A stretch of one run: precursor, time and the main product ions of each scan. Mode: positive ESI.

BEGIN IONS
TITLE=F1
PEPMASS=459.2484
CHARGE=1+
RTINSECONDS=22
45.0455 100
61.0279 9
69.0346 16
97.0630 9
119.0843 14
135.0791 5
163.0388 7
179.0664 4
185.1521 4
219.1714 7
237.1054 4
238.1666 8
269.1326 5
321.1323 6
END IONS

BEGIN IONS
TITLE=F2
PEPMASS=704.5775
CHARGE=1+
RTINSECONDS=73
184.0723 100
185.0751 21
704.5715 21
END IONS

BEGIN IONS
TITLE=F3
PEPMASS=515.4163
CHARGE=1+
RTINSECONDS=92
45.0463 100
46.0146 12
59.0617 32
89.0595 43
100.1132 11
186.1389 14
293.2103 16
341.2415 23
371.2172 14
377.2509 23
413.1907 26
415.2506 13
436.3298 11
498.3595 27
END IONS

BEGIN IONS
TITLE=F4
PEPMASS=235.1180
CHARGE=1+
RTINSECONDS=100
43.0178 31
110.0354 13
137.0440 100
151.0821 10
179.0662 7
190.1562 4
217.1969 6
END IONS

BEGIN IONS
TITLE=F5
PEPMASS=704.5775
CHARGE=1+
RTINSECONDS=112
184.0724 100
185.0761 17
704.5761 19
END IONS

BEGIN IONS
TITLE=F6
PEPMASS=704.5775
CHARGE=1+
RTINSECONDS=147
104.1073 3
184.0726 100
185.0749 17
186.0786 2
704.5773 28
END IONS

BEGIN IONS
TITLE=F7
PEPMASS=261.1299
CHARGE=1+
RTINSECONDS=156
88.0740 10
119.0717 31
123.0532 34
156.0644 13
200.1986 39
200.2543 1
225.1223 31
230.0695 29
261.1287 100
END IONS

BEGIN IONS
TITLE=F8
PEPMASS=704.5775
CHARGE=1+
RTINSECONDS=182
184.0728 100
185.0750 22
704.5753 27
END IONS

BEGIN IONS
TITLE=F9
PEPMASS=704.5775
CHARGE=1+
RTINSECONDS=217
184.0725 100
185.0770 15
704.5775 20
END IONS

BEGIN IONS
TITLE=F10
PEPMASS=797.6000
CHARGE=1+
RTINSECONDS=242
184.0720 100
185.0759 11
797.5970 69
END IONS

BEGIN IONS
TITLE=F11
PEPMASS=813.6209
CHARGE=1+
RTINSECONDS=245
184.0726 77
185.0760 9
813.6189 100
END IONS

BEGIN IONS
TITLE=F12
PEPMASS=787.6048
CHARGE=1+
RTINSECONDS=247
184.0727 82
185.0761 11
787.6040 100
END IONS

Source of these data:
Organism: Homo sapiens
MS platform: 6545 Q-TOF LC/MS
Project: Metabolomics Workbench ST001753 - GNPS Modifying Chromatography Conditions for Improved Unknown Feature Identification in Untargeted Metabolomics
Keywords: GNPS
